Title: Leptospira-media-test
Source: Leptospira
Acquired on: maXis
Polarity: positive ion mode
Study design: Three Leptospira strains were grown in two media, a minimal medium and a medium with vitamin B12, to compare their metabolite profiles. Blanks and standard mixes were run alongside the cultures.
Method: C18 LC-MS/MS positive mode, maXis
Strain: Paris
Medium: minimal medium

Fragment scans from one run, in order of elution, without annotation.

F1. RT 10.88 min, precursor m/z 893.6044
283.264=100
284.267=29
133.087=6
311.296=5
255.233=4
177.112=3
285.269=2
155.070=2
239.238=2

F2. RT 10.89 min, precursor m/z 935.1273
283.264=100
284.267=22
133.086=9
311.295=7
177.113=6
931.610=6
931.122=4
255.230=4
89.061=4
309.282=4
849.559=3
850.065=3
239.238=3
932.126=2

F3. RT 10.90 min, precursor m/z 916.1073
283.264=100
916.097=42
284.267=26
133.085=9
311.296=7
255.231=6
309.280=4
89.061=4
177.111=4
285.271=2
419.230=2

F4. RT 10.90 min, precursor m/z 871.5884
283.263=100
284.267=20
311.296=7
133.085=6
255.234=5
177.113=3
89.061=3
285.269=3
287.148=2
331.181=2

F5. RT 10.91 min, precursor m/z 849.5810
283.264=100
284.268=21
133.086=10
255.232=6
311.295=4
285.271=3
109.098=3
177.113=3
331.170=3
375.201=3
199.096=3
283.179=3
287.149=2
243.119=2

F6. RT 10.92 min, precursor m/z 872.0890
283.264=100
284.267=17
133.086=7
311.297=7
255.232=5
89.059=3
155.071=3

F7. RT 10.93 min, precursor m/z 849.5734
283.264=100
284.268=21
311.299=8
255.233=7
133.089=6
177.117=5
287.145=5
89.061=4
239.239=4
285.267=3
240.238=2

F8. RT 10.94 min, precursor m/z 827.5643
283.264=100
284.267=20
311.292=8
133.087=7
255.229=4
177.112=4
747.010=4
89.063=4
239.238=4
312.296=3

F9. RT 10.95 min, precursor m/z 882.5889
283.264=100
284.268=17
879.046=11
177.113=8
879.545=8
255.232=7
309.279=6
880.058=6
311.298=5
133.084=5
867.521=4
878.566=4
806.026=3
880.529=3
287.144=3

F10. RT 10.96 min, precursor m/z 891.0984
283.264=100
284.266=25
133.087=10
177.112=8
311.294=8
255.231=6
89.061=5
239.239=4
888.548=3
309.278=3
887.535=3
287.154=3
481.258=3
806.535=3
221.139=2
419.226=2
375.203=2
437.231=2
806.028=2

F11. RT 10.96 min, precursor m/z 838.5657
283.264=100
284.268=29
311.293=12
835.537=12
836.533=7
838.565=7
285.271=6
835.019=6
255.233=6
836.013=5
89.056=5

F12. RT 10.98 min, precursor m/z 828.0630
283.263=100
284.268=17
255.234=6
311.293=5
177.113=4
239.233=3
89.063=3
133.085=3

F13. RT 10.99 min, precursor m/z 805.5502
283.265=100
284.269=19
311.293=8
255.234=6
622.033=5

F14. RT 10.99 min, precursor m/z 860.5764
283.266=100
857.033=12
284.265=12
133.086=11
311.291=9
858.033=8
857.539=6
309.285=6
845.022=5
177.108=4
312.287=4
844.502=4
828.555=4
255.224=4
285.266=3

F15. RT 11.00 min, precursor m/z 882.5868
283.263=100
284.267=20
879.040=13
133.086=9
177.111=8
879.533=8
880.556=8
309.279=7
866.517=7
311.293=7
878.550=7
805.527=6
855.527=5
880.058=5
806.044=5
867.036=5
285.279=4
543.391=4
312.289=4

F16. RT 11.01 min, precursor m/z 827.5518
283.264=100
827.543=61
284.268=28
133.082=8
255.232=7
311.297=6
331.175=5
89.060=5
111.043=4
283.205=4
239.237=4
177.114=3

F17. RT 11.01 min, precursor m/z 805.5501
283.264=100
284.267=29
177.116=7
311.294=7
255.234=6
85.101=5

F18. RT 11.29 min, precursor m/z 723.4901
607.392=100
551.329=90
663.455=79
495.267=74
685.436=63
664.458=40
608.396=40
552.334=31
496.272=20
686.440=19
609.401=11
665.461=10
439.205=10
553.340=9
497.269=3
607.285=2
687.441=2
686.376=2

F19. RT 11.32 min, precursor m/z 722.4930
551.329=100
607.393=98
495.267=79
663.455=72
685.437=54
608.396=43
552.333=37
664.461=34
496.269=16
686.435=15
439.206=14
609.399=8
553.336=8
665.471=8
497.271=6
440.204=3
